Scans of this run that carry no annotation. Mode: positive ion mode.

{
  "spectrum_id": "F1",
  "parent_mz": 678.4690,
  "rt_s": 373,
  "x": [119.081, 121.065, 146.102, 157.106, 165.089, 174.027, 192.084, 197.976, 218.057, 247.209, 248.213, 250.121, 291.237, 296.164, 308.097, 360.204, 399.242, 410.226, 419.846, 441.324, 453.488, 635.828, 639.843, 657.306, 661.446, 662.464, 675.382, 678.477],
  "I": [22, 22, 24, 27, 23, 20, 29, 25, 21, 57, 22, 23, 24, 22, 21, 22, 28, 23, 20, 26, 22, 20, 23, 22, 50, 21, 24, 100]
}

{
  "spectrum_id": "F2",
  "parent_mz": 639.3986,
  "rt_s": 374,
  "x": [101.015, 133.982, 137.100, 141.071, 159.118, 160.996, 257.102, 281.195, 287.250, 302.153, 331.223, 334.216, 350.995, 359.218, 363.255, 368.212, 372.256, 392.231, 421.209, 448.219, 503.296, 516.805, 531.235, 553.295, 554.301, 597.269, 637.475, 639.407],
  "I": [3, 3, 3, 3, 3, 3, 2, 3, 4, 2, 3, 3, 3, 4, 4, 3, 3, 3, 3, 3, 3, 3, 3, 5, 5, 3, 3, 100]
}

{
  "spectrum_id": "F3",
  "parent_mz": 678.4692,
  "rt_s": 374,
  "x": [122.064, 147.085, 157.098, 158.098, 168.045, 171.186, 180.088, 205.088, 215.096, 221.111, 222.092, 243.944, 288.141, 301.144, 309.135, 354.111, 365.145, 373.255, 422.235, 450.168, 481.236, 569.253, 642.216, 661.452, 662.449, 671.852, 675.395, 678.476],
  "I": [17, 23, 18, 18, 19, 24, 20, 23, 19, 19, 24, 19, 18, 21, 19, 22, 19, 22, 21, 18, 18, 18, 19, 29, 20, 19, 19, 100]
}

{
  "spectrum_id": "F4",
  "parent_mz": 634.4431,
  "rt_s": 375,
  "x": [131.084, 183.094, 195.060, 204.197, 206.058, 235.909, 241.142, 249.105, 253.142, 256.097, 257.102, 265.160, 295.025, 309.193, 335.210, 353.230, 354.242, 357.207, 363.193, 374.266, 401.172, 452.412, 544.493, 563.324, 615.328, 617.428, 631.318, 634.450],
  "I": [17, 17, 16, 15, 14, 18, 15, 15, 15, 23, 14, 15, 15, 29, 17, 22, 18, 21, 19, 16, 15, 15, 15, 19, 14, 40, 15, 100]
}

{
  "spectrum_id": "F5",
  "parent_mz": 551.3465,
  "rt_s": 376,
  "x": [121.024, 129.037, 135.122, 138.024, 155.072, 174.101, 175.039, 186.085, 192.082, 202.115, 216.095, 247.112, 271.078, 271.154, 275.197, 288.148, 303.136, 316.193, 324.817, 352.174, 358.110, 369.229, 404.179, 422.247, 430.200, 437.212, 444.884, 511.476],
  "I": [69, 64, 69, 52, 52, 52, 54, 50, 49, 56, 65, 51, 100, 50, 56, 54, 79, 60, 55, 51, 50, 52, 51, 57, 50, 50, 71, 60]
}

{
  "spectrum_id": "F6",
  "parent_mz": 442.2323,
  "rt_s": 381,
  "x": [137.039, 159.115, 163.075, 165.088, 221.084, 229.070, 231.095, 292.259, 304.255, 306.892, 311.230, 314.119, 315.255, 358.185, 361.658, 368.219, 372.232, 373.246, 380.023, 380.870, 398.236, 399.185, 414.282, 414.942, 433.735, 439.240, 440.197, 442.238],
  "I": [7, 7, 8, 7, 7, 7, 6, 8, 8, 7, 7, 7, 6, 6, 7, 7, 7, 9, 8, 7, 7, 6, 7, 6, 8, 10, 7, 100]
}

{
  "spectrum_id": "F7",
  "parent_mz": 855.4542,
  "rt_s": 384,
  "x": [201.124, 202.119, 207.064, 226.954, 234.090, 259.175, 290.118, 318.114, 330.146, 390.269, 398.234, 399.223, 401.246, 414.205, 414.260, 415.260, 446.227, 448.246, 463.218, 464.187, 465.191, 480.216, 481.225, 837.440, 851.468, 852.469, 853.474, 855.461],
  "I": [4, 5, 5, 5, 6, 5, 6, 5, 8, 6, 8, 6, 4, 6, 6, 8, 5, 6, 5, 5, 7, 7, 6, 9, 25, 23, 31, 100]
}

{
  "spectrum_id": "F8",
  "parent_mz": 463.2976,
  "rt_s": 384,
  "x": [107.087, 136.048, 156.084, 163.107, 168.106, 174.055, 180.047, 186.084, 188.073, 199.092, 199.124, 215.089, 237.129, 257.005, 263.082, 298.675, 309.147, 369.032, 377.193, 382.275, 383.701, 391.142, 416.174, 421.199, 431.243, 441.987, 463.303],
  "I": [4, 4, 5, 5, 5, 5, 4, 3, 5, 4, 5, 8, 5, 4, 5, 4, 5, 4, 11, 5, 4, 5, 4, 4, 3, 5, 100]
}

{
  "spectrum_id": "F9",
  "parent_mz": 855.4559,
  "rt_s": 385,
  "x": [234.091, 258.148, 287.161, 290.116, 314.174, 316.191, 318.114, 396.249, 398.223, 399.224, 403.205, 414.258, 415.219, 415.260, 416.218, 429.237, 446.228, 462.951, 464.189, 465.190, 480.219, 481.231, 482.204, 837.454, 851.466, 852.469, 853.473, 855.461],
  "I": [3, 3, 7, 2, 2, 3, 3, 3, 4, 2, 3, 7, 2, 4, 3, 2, 2, 3, 6, 3, 8, 2, 2, 6, 9, 7, 14, 100]
}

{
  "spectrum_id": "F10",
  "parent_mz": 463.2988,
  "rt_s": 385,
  "x": [85.985, 90.127, 103.985, 159.054, 171.058, 199.096, 201.067, 205.030, 215.089, 216.876, 294.934, 302.071, 302.151, 336.926, 337.159, 338.157, 338.897, 344.211, 350.129, 377.191, 404.221, 419.178, 420.183, 421.197, 426.972, 460.761, 460.948, 463.303],
  "I": [3, 3, 3, 3, 3, 3, 3, 2, 3, 3, 3, 2, 2, 3, 3, 3, 3, 2, 3, 3, 2, 3, 2, 2, 5, 3, 3, 100]
}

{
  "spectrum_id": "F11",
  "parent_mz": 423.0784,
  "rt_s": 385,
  "x": [130.042, 132.973, 134.974, 135.003, 139.047, 155.108, 166.017, 168.139, 183.997, 185.998, 201.995, 203.005, 203.993, 219.975, 250.088, 255.952, 256.948, 257.948, 259.938, 286.928, 286.996, 287.995, 288.989, 352.176, 388.210, 420.280, 421.282, 423.082],
  "I": [12, 25, 15, 8, 16, 8, 13, 16, 45, 14, 58, 15, 28, 12, 10, 82, 13, 100, 11, 8, 57, 12, 55, 8, 11, 20, 10, 84]
}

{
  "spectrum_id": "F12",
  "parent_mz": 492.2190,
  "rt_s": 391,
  "x": [116.057, 161.065, 171.072, 180.068, 202.119, 211.169, 220.076, 226.952, 234.090, 235.095, 255.953, 264.170, 276.110, 280.099, 284.977, 322.148, 326.071, 332.129, 333.122, 339.879, 380.133, 407.832, 408.222, 410.299, 431.210, 465.568, 489.799, 492.219],
  "I": [9, 8, 8, 16, 14, 7, 7, 7, 7, 12, 11, 8, 7, 8, 7, 31, 7, 10, 12, 8, 7, 7, 8, 9, 8, 8, 8, 100]
}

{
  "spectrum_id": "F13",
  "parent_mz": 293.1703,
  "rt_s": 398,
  "x": [116.053, 117.848, 127.140, 140.105, 145.104, 149.024, 149.889, 158.966, 160.134, 161.138, 165.126, 181.043, 186.928, 192.820, 209.193, 210.107, 213.940, 226.884, 232.927, 234.899, 249.188, 273.216, 275.090, 290.925, 291.159, 291.194, 291.227, 293.172],
  "I": [5, 5, 7, 5, 6, 5, 4, 5, 27, 6, 5, 6, 5, 5, 5, 6, 4, 5, 5, 4, 5, 10, 5, 5, 5, 12, 5, 100]
}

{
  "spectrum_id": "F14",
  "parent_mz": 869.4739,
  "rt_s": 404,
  "x": [150.093, 220.081, 226.957, 234.088, 257.150, 271.103, 303.895, 332.127, 375.148, 381.068, 384.252, 398.213, 414.266, 428.217, 429.229, 462.212, 479.205, 480.215, 685.882, 687.321, 711.347, 782.877, 851.451, 866.404, 867.413, 867.461, 867.945, 869.475],
  "I": [9, 8, 9, 9, 9, 10, 10, 11, 9, 10, 11, 21, 12, 12, 15, 18, 18, 13, 9, 11, 13, 10, 10, 11, 16, 13, 10, 100]
}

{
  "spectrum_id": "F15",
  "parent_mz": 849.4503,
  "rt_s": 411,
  "x": [105.031, 141.067, 143.035, 197.132, 243.156, 244.131, 249.816, 263.091, 324.201, 326.121, 334.107, 372.133, 373.274, 374.274, 392.846, 398.238, 412.245, 432.225, 455.235, 478.201, 515.769, 699.346, 699.385, 702.053, 794.187, 835.446, 846.517, 849.451],
  "I": [8, 7, 7, 8, 8, 8, 8, 8, 7, 7, 7, 7, 7, 14, 7, 11, 14, 8, 8, 23, 7, 9, 7, 7, 7, 8, 7, 100]
}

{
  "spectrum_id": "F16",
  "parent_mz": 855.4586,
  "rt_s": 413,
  "x": [194.062, 202.118, 226.946, 330.266, 356.257, 398.224, 412.244, 413.252, 414.259, 416.202, 430.244, 447.235, 461.207, 464.184, 479.219, 480.218, 481.227, 519.794, 668.299, 685.333, 835.447, 836.452, 837.448, 851.467, 852.420, 852.471, 853.444, 855.460],
  "I": [8, 9, 10, 8, 11, 10, 14, 11, 12, 9, 8, 8, 8, 17, 12, 18, 9, 8, 9, 9, 9, 9, 10, 13, 11, 15, 100, 93]
}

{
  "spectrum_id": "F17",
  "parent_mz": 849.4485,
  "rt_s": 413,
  "x": [145.104, 170.105, 172.089, 177.142, 202.123, 240.915, 290.131, 304.180, 321.236, 355.170, 369.225, 377.279, 404.221, 412.242, 413.276, 428.226, 444.216, 446.243, 460.189, 465.185, 478.211, 479.220, 480.234, 642.124, 669.350, 739.348, 755.385, 849.448],
  "I": [9, 8, 8, 9, 10, 10, 8, 9, 8, 8, 8, 10, 19, 19, 8, 8, 10, 14, 11, 12, 13, 11, 12, 9, 9, 12, 9, 100]
}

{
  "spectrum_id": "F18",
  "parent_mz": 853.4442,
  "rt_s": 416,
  "x": [216.163, 226.953, 242.114, 289.171, 320.226, 346.362, 388.232, 408.250, 412.247, 413.243, 428.215, 446.197, 464.195, 478.207, 656.307, 704.756, 759.482, 808.534, 815.468, 816.498, 831.429, 835.442, 849.391, 849.443, 850.043, 850.446, 851.461, 853.445],
  "I": [2, 3, 2, 2, 2, 2, 2, 2, 5, 2, 2, 2, 2, 2, 2, 1, 2, 2, 2, 2, 2, 2, 2, 4, 2, 3, 9, 100]
}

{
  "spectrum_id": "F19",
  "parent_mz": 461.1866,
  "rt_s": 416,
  "x": [107.082, 153.058, 192.052, 197.893, 206.065, 219.108, 243.110, 245.751, 290.087, 302.160, 309.156, 312.152, 323.195, 330.849, 356.117, 357.121, 358.118, 359.321, 363.254, 367.293, 380.094, 381.158, 385.186, 394.252, 400.882, 419.186, 442.186, 461.191],
  "I": [4, 4, 3, 5, 3, 4, 3, 5, 4, 4, 3, 4, 3, 4, 100, 32, 14, 4, 3, 4, 4, 3, 4, 5, 4, 4, 4, 7]
}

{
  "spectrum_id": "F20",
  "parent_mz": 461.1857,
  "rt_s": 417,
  "x": [111.076, 158.966, 182.011, 198.072, 221.139, 223.090, 231.103, 263.165, 316.183, 321.170, 325.155, 339.139, 340.141, 355.099, 356.117, 356.189, 356.227, 357.122, 357.663, 358.116, 359.106, 428.224, 441.197, 442.194, 443.295, 447.415, 459.263, 461.187],
  "I": [2, 2, 2, 2, 2, 2, 2, 2, 2, 2, 3, 2, 2, 4, 100, 3, 2, 36, 2, 10, 2, 2, 2, 2, 2, 2, 2, 8]
}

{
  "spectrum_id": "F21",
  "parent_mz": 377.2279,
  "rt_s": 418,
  "x": [107.965, 112.113, 113.090, 139.112, 165.978, 166.030, 211.178, 218.016, 231.172, 239.145, 264.927, 279.139, 288.868, 301.137, 309.240, 310.852, 313.017, 319.226, 319.262, 375.099, 375.184, 375.248, 377.229],
  "I": [6, 7, 7, 7, 7, 6, 6, 7, 8, 8, 7, 9, 6, 13, 6, 6, 6, 6, 9, 8, 14, 20, 100]
}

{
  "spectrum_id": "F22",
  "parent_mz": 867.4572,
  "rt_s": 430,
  "x": [120.992, 175.115, 205.110, 302.148, 325.214, 332.127, 334.127, 335.120, 374.264, 400.246, 412.243, 414.265, 430.201, 431.243, 446.201, 446.237, 464.227, 477.198, 478.203, 479.203, 527.286, 735.339, 737.345, 849.466, 862.478, 865.400, 865.447, 867.463],
  "I": [11, 12, 11, 11, 11, 17, 14, 11, 12, 12, 44, 17, 14, 11, 11, 16, 11, 12, 16, 13, 11, 14, 18, 17, 11, 12, 24, 100]
}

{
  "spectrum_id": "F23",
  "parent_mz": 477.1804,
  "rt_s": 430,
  "x": [138.047, 172.063, 195.079, 280.100, 329.151, 355.107, 356.116, 357.104, 358.116, 384.921, 386.856, 408.839, 428.717, 444.184, 445.194, 446.209, 452.219, 474.677, 477.184],
  "I": [8, 12, 8, 8, 8, 100, 16, 7, 6, 8, 9, 9, 10, 35, 12, 9, 7, 10, 5]
}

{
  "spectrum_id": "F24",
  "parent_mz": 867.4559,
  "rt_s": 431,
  "x": [158.964, 171.122, 188.108, 226.952, 230.112, 321.243, 332.122, 333.164, 340.139, 341.148, 372.204, 389.318, 398.223, 412.243, 414.202, 414.262, 415.259, 430.217, 430.915, 445.212, 446.216, 477.191, 735.356, 739.332, 816.399, 833.416, 865.444, 867.463],
  "I": [14, 11, 19, 18, 12, 11, 15, 13, 26, 17, 14, 11, 11, 18, 15, 11, 11, 12, 12, 13, 26, 33, 28, 15, 14, 12, 25, 100]
}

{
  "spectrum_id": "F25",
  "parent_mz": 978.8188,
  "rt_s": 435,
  "x": [182.011, 184.001, 402.978, 404.974, 406.972, 422.961, 424.960, 425.960, 426.958, 427.959, 428.954, 460.936, 461.940, 462.933, 463.936, 464.931, 466.928, 494.916, 495.920, 496.914, 497.913, 498.911, 499.914, 500.908, 501.910, 502.904, 503.905, 504.901],
  "I": [4, 3, 3, 3, 3, 8, 20, 7, 21, 7, 10, 12, 7, 20, 5, 15, 4, 4, 3, 35, 7, 100, 20, 81, 19, 31, 8, 7]
}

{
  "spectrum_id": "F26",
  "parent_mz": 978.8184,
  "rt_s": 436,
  "x": [182.012, 185.997, 242.026, 422.960, 423.970, 424.959, 425.962, 426.957, 427.960, 428.951, 442.946, 460.937, 461.935, 462.932, 463.935, 464.931, 465.934, 466.924, 494.915, 496.912, 497.914, 498.910, 499.913, 500.908, 501.909, 502.905, 503.906, 504.906],
  "I": [4, 5, 5, 10, 4, 23, 10, 31, 7, 15, 5, 15, 7, 25, 8, 11, 5, 6, 6, 44, 14, 100, 22, 73, 17, 31, 5, 5]
}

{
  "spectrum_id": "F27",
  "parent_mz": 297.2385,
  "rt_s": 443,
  "x": [91.057, 94.857, 95.082, 106.078, 107.083, 109.100, 121.106, 123.116, 125.095, 135.117, 137.129, 139.112, 145.103, 157.100, 167.144, 172.150, 195.137, 205.191, 215.176, 233.190, 234.193, 251.202, 251.231, 251.261, 252.204, 253.212, 295.195, 297.241],
  "I": [5, 5, 8, 5, 11, 9, 5, 10, 7, 7, 9, 8, 15, 5, 13, 5, 14, 9, 6, 15, 11, 100, 8, 5, 11, 6, 5, 9]
}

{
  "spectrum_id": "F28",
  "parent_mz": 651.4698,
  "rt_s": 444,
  "x": [120.117, 142.020, 149.093, 157.098, 166.084, 168.044, 194.126, 209.114, 222.160, 223.127, 235.136, 249.152, 252.315, 263.162, 266.158, 319.224, 319.965, 323.999, 335.207, 337.234, 338.237, 338.287, 353.227, 364.092, 372.201, 425.289, 460.236, 598.766],
  "I": [6, 5, 11, 5, 5, 5, 6, 7, 5, 5, 10, 7, 5, 8, 5, 11, 6, 7, 13, 100, 22, 7, 9, 5, 5, 5, 5, 5]
}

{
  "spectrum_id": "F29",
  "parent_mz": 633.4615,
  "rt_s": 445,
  "x": [129.121, 158.960, 163.105, 165.088, 185.127, 192.106, 213.165, 226.948, 235.131, 236.135, 238.145, 246.933, 279.931, 317.206, 319.225, 319.791, 320.228, 320.293, 321.228, 335.203, 336.202, 337.235, 617.308],
  "I": [1, 1, 1, 1, 1, 1, 1, 1, 4, 1, 1, 1, 1, 1, 100, 1, 37, 1, 5, 3, 2, 11, 1]
}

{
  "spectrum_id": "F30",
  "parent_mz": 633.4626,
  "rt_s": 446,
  "x": [45.027, 133.018, 158.969, 209.100, 216.080, 219.089, 226.095, 226.956, 229.109, 235.131, 277.105, 305.903, 308.141, 316.366, 319.036, 319.224, 319.854, 320.227, 321.233, 335.200, 337.190, 337.233, 338.112, 451.223, 470.997, 498.903, 576.286, 631.278],
  "I": [2, 2, 2, 2, 2, 3, 3, 3, 2, 13, 2, 3, 2, 2, 2, 100, 2, 26, 4, 5, 2, 5, 2, 2, 2, 3, 2, 2]
}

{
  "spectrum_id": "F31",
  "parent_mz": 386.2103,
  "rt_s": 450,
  "x": [99.028, 154.045, 162.038, 163.043, 164.051, 167.086, 171.107, 178.068, 179.072, 192.084, 194.108, 204.082, 231.109, 257.178, 286.107, 310.886, 319.223, 320.226, 336.177, 352.155, 354.082, 354.187, 355.191, 356.182, 357.183, 372.197, 383.308, 386.215],
  "I": [4, 5, 4, 6, 8, 5, 4, 29, 5, 5, 5, 4, 5, 4, 4, 4, 22, 10, 9, 4, 5, 56, 15, 11, 6, 7, 5, 100]
}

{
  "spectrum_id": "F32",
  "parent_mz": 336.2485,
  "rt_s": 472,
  "x": [55.016, 109.100, 127.044, 144.930, 152.110, 164.108, 165.096, 166.090, 178.125, 181.165, 195.084, 197.136, 199.125, 205.202, 206.121, 221.890, 224.127, 237.219, 253.895, 258.280, 268.961, 293.175, 307.157, 311.189, 313.183, 313.211, 329.203, 336.253],
  "I": [3, 3, 3, 3, 4, 3, 3, 4, 3, 4, 6, 4, 3, 3, 3, 4, 31, 3, 4, 3, 3, 7, 3, 9, 4, 3, 5, 100]
}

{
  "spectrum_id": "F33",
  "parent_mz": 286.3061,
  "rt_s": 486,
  "x": [61.972, 97.101, 103.077, 123.121, 129.986, 133.984, 144.112, 158.120, 162.126, 172.166, 179.184, 184.883, 187.174, 199.069, 218.083, 220.933, 221.150, 224.047, 243.229, 244.264, 256.270, 265.098, 266.136, 267.898, 268.319, 284.289, 284.334],
  "I": [44, 32, 36, 46, 35, 31, 40, 49, 38, 33, 43, 37, 48, 42, 35, 91, 39, 33, 100, 33, 31, 37, 42, 35, 33, 89, 30]
}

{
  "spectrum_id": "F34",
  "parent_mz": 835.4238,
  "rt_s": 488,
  "x": [121.051, 158.964, 187.065, 226.952, 288.919, 363.933, 409.223, 424.898, 431.208, 460.191, 464.182, 498.896, 560.866, 566.885, 660.787, 702.855, 770.855, 771.518, 780.783, 817.441, 818.459, 819.450, 831.461, 831.482, 832.449, 833.386, 833.453, 835.435],
  "I": [2, 2, 2, 7, 4, 2, 2, 3, 3, 2, 4, 4, 3, 8, 2, 3, 2, 2, 2, 7, 5, 4, 2, 2, 3, 3, 6, 100]
}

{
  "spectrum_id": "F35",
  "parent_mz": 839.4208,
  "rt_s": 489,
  "x": [210.091, 212.106, 226.952, 234.095, 247.138, 259.116, 276.102, 283.170, 287.158, 296.983, 316.185, 318.115, 368.158, 389.202, 394.239, 397.220, 398.228, 444.183, 447.184, 463.191, 464.188, 566.894, 632.805, 702.869, 704.857, 835.501, 836.452, 839.431],
  "I": [11, 6, 10, 7, 7, 6, 7, 6, 10, 6, 6, 8, 6, 6, 11, 6, 21, 6, 6, 6, 11, 10, 7, 8, 6, 8, 13, 100]
}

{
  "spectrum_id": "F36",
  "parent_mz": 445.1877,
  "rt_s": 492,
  "x": [128.951, 158.967, 199.010, 213.084, 226.950, 235.139, 265.857, 270.873, 313.020, 319.190, 321.201, 349.323, 374.189, 382.207, 383.149, 390.259, 397.383, 403.287, 434.528, 441.754, 442.310, 443.232, 443.296, 443.337, 445.193],
  "I": [7, 6, 6, 8, 26, 6, 6, 8, 7, 8, 7, 6, 9, 8, 8, 6, 6, 7, 6, 9, 5, 12, 26, 9, 100]
}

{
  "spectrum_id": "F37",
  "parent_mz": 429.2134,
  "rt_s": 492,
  "x": [167.035, 172.116, 188.103, 226.948, 228.959, 260.071, 264.163, 310.315, 311.293, 323.792, 361.042, 374.266, 383.235, 415.256, 426.789, 427.218, 427.250, 427.327, 429.219],
  "I": [8, 10, 7, 24, 6, 7, 6, 7, 11, 10, 9, 7, 8, 9, 7, 6, 8, 8, 100]
}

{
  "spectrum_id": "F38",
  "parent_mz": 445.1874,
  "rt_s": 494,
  "x": [155.104, 166.067, 195.035, 209.065, 219.136, 228.122, 244.995, 245.812, 255.165, 261.125, 281.138, 281.186, 306.018, 314.380, 338.119, 339.145, 367.266, 377.159, 399.828, 414.205, 418.864, 425.331, 443.223, 443.291, 443.328, 445.191],
  "I": [8, 7, 9, 8, 7, 8, 8, 7, 6, 9, 8, 8, 7, 6, 6, 10, 8, 8, 7, 7, 9, 7, 8, 7, 13, 100]
}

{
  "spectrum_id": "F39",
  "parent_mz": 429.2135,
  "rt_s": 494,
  "x": [87.904, 106.074, 151.001, 165.086, 172.119, 226.955, 227.126, 232.104, 283.167, 285.233, 290.123, 311.304, 313.132, 313.174, 317.249, 327.167, 337.121, 362.920, 374.793, 385.841, 389.147, 391.160, 399.281, 427.223, 429.218],
  "I": [4, 5, 5, 4, 5, 11, 5, 7, 6, 4, 7, 5, 5, 4, 6, 5, 6, 4, 6, 4, 4, 6, 5, 3, 100]
}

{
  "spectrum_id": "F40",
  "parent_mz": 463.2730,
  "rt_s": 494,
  "x": [148.003, 162.090, 163.108, 164.103, 223.098, 235.127, 242.284, 299.192, 303.063, 303.236, 309.982, 319.083, 330.935, 372.259, 387.837, 389.819, 393.213, 422.197, 441.227, 443.349, 460.267, 460.301, 461.151, 461.234, 461.348],
  "I": [65, 71, 56, 63, 78, 56, 100, 78, 63, 51, 56, 56, 54, 60, 53, 56, 60, 78, 54, 63, 66, 59, 68, 56, 57]
}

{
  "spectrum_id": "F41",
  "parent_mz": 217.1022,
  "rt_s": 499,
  "x": [100.928, 121.063, 159.117, 165.063, 176.971, 197.169, 211.952, 215.095, 215.123, 217.105],
  "I": [6, 6, 4, 6, 11, 5, 6, 17, 5, 100]
}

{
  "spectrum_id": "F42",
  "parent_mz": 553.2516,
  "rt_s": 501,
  "x": [139.071, 155.108, 169.025, 171.062, 200.953, 226.950, 264.132, 265.966, 283.148, 291.184, 301.090, 316.917, 353.039, 371.225, 410.162, 443.297, 471.911, 509.796, 510.965, 513.338, 519.810, 528.479, 550.338, 551.300, 551.354, 551.450, 551.646, 553.255],
  "I": [7, 7, 4, 5, 5, 8, 5, 6, 5, 5, 5, 5, 5, 5, 7, 5, 5, 5, 5, 5, 5, 5, 5, 6, 23, 5, 5, 100]
}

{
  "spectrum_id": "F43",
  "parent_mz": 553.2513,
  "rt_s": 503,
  "x": [149.189, 199.099, 205.093, 213.074, 226.953, 236.911, 240.070, 245.097, 252.912, 265.964, 274.131, 288.920, 307.170, 317.112, 325.368, 400.919, 403.141, 403.197, 419.188, 440.110, 477.795, 522.163, 527.789, 529.216, 541.310, 550.604, 551.352, 553.254],
  "I": [2, 2, 2, 2, 2, 2, 2, 3, 2, 2, 2, 3, 2, 2, 2, 2, 2, 2, 5, 3, 2, 2, 2, 2, 2, 2, 11, 100]
}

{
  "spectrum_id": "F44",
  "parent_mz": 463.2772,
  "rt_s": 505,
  "x": [194.934, 214.182, 242.285, 270.312, 287.232, 291.232, 297.239, 323.157, 356.116, 373.714, 401.358, 402.830, 416.178, 435.817, 461.169, 461.281, 461.332],
  "I": [67, 88, 62, 66, 78, 79, 81, 79, 66, 100, 83, 64, 81, 84, 72, 62, 72]
}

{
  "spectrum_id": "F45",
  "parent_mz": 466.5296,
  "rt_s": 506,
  "x": [194.008, 200.942, 211.923, 214.249, 239.125, 242.282, 244.061, 249.101, 259.919, 262.953, 318.158, 324.084, 326.899, 335.212, 341.857, 343.880, 365.139, 370.225, 391.276, 397.237, 436.802, 439.985, 441.489, 441.778, 463.173, 463.780, 464.475, 466.534],
  "I": [2, 2, 2, 2, 2, 2, 3, 2, 3, 2, 2, 3, 2, 2, 2, 2, 2, 2, 2, 2, 2, 2, 2, 2, 2, 3, 2, 100]
}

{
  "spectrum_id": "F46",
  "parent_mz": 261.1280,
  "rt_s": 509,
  "x": [129.988, 180.093, 204.046, 205.070, 235.086, 259.080, 259.283, 261.130],
  "I": [5, 5, 5, 6, 5, 13, 11, 100]
}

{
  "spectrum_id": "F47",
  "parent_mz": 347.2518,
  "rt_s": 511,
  "x": [138.993, 184.885, 194.080, 202.225, 210.154, 227.200, 261.147, 281.908, 288.919, 302.854, 306.276, 328.928, 331.253, 331.309, 345.074, 345.110, 345.151, 345.235, 345.299, 345.358, 347.256],
  "I": [4, 4, 4, 4, 5, 4, 5, 4, 3, 3, 4, 4, 3, 4, 8, 3, 3, 10, 4, 3, 100]
}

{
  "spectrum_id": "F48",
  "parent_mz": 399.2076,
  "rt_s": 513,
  "x": [148.005, 156.138, 158.961, 193.133, 244.070, 249.111, 283.273, 324.088, 327.259, 365.185, 382.143, 382.416, 397.183, 397.247, 399.210],
  "I": [4, 10, 5, 5, 4, 4, 4, 6, 5, 4, 5, 6, 6, 5, 100]
}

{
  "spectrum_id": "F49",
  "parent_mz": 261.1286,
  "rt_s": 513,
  "x": [132.910, 173.109, 198.039, 245.163, 259.074, 259.108, 259.275, 259.323, 261.130],
  "I": [8, 7, 8, 6, 19, 6, 6, 6, 100]
}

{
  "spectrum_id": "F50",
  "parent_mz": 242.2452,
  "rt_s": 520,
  "x": [113.057, 151.149, 158.984, 181.090, 207.099, 220.910, 222.062, 224.234, 237.126, 240.139, 242.249],
  "I": [4, 5, 6, 5, 6, 4, 6, 5, 4, 5, 100]
}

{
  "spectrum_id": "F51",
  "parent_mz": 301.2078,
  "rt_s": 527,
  "x": [109.102, 111.106, 141.160, 160.990, 184.886, 222.234, 238.224, 239.228, 239.252, 240.241, 241.247, 252.037, 257.245, 258.251, 259.251, 276.262, 277.276, 299.115, 301.211],
  "I": [7, 7, 9, 7, 6, 7, 12, 7, 8, 5, 6, 6, 17, 47, 8, 8, 7, 10, 100]
}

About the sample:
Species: Cyanobacteria
MS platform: maXis
Preparation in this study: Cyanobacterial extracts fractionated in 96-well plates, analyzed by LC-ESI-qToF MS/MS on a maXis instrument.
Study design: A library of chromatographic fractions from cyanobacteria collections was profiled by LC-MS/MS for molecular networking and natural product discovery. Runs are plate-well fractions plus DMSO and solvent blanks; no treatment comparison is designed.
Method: LC-ESI-qToF MS/MS, maXis
Title: Cyanobacteria
Accession: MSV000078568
